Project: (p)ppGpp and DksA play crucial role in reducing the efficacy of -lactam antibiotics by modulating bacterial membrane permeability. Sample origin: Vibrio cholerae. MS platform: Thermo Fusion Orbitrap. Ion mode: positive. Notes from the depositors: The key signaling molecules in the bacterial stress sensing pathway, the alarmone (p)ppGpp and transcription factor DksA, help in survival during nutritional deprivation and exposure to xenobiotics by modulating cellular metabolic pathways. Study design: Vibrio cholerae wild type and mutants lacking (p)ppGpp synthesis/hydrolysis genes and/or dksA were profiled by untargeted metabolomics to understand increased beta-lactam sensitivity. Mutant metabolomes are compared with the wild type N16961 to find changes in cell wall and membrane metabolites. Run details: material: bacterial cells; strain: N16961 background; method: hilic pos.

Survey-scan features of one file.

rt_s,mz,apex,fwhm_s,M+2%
571,166.052,5.4e3,74,-
573,473.265,1.0e4,39,-
573,436.647,6.9e3,174,-
575,286.784,1.4e4,220,-
575,362.714,9.9e3,167,-
575,316.786,7.2e3,16,-
576,454.605,6.2e3,28,-
576,138.920,5.8e3,224,-
576,98.060,5.6e3,110,-
576,536.603,5.5e3,80,-
578,118.086,2.3e4,767,-
578,452.322,7.8e3,200,-
578,484.653,7.5e3,412,-
578,115.088,5.6e3,23,-
582,394.347,5.6e3,174,-
582,468.679,5.5e3,19,-
582,454.871,5.3e3,48,-
585,586.654,6.3e3,43,-
585,348.785,5.3e3,58,-
585,588.651,5.3e3,43,-
585,408.741,5.2e3,67,-
587,85.101,2.5e4,784,-
589,129.102,7.6e3,456,-
589,235.190,7.0e3,275,-
591,306.774,1.7e4,493,-
591,175.133,1.4e4,378,-
592,452.718,5.7e3,34,-
594,149.023,4.4e4,152,-
594,218.860,5.8e3,39,-
594,500.627,5.3e3,41,-
594,209.154,5.3e3,12,-
596,374.686,8.5e3,291,-
596,101.096,7.3e3,460,-
596,174.113,6.6e3,197,-
596,141.066,6.0e3,62,-
596,390.660,5.6e3,94,-
596,145.097,5.3e3,57,-
596,336.788,5.3e3,28,-
598,73.065,6.3e3,76,-
598,398.644,6.1e3,89,-
598,380.673,5.5e3,14,-
598,199.192,5.4e3,67,-
599,186.160,1.7e4,119,-
599,185.154,7.2e3,87,-
601,195.123,1.2e4,39,-
601,410.720,8.5e3,243,-
605,450.616,6.4e3,78,-
607,144.102,5.7e3,35,-
608,314.788,1.3e4,289,-
608,306.264,7.4e3,415,-
610,221.154,5.4e3,115,-
610,414.618,5.3e3,69,-
612,684.203,5.3e3,30,-
614,195.123,1.1e4,7,-
615,178.873,5.1e4,749,-
615,200.184,6.0e3,53,-
617,263.249,1.0e4,199,-
617,226.159,8.1e3,110,-
617,392.652,6.9e3,35,-
619,86.097,7.9e3,234,-
619,137.107,6.3e3,192,-
619,300.812,5.2e3,11,-
621,212.842,8.0e3,43,-
621,127.087,5.8e3,67,-
621,191.128,5.4e3,43,-
623,596.703,5.6e3,32,-
624,392.658,8.0e3,169,-
626,378.675,8.4e3,213,-
626,141.005,5.6e3,147,-
628,195.123,1.2e4,20,-
628,108.081,6.5e3,160,-
628,274.246,6.5e3,298,-
628,252.863,5.7e3,39,-
630,199.206,1.2e4,753,-
630,450.616,5.5e3,27,-
631,484.254,7.2e3,53,-
633,684.203,6.3e3,174,-
635,544.656,6.8e3,69,-
637,326.738,1.7e4,596,-
637,434.747,6.8e3,137,-
639,388.720,7.7e3,271,-
639,544.512,5.8e3,25,-
642,408.741,5.6e3,32,-
642,234.917,5.3e3,91,-
642,115.088,5.2e3,48,-
644,158.997,5.7e3,30,-
646,424.697,8.7e3,146,-
646,289.777,5.5e3,108,-
646,536.603,5.3e3,46,-
647,398.644,5.3e3,149,-
649,380.707,8.4e3,252,-
649,560.630,5.6e3,43,-
649,421.322,5.4e3,9,-
649,122.060,5.3e3,11,-
651,195.123,1.3e4,16,-
653,157.170,6.0e4,39,-
653,232.842,1.6e4,394,-
653,456.631,5.6e3,27,-
653,138.055,5.2e3,30,-
654,289.274,3.1e4,772,-
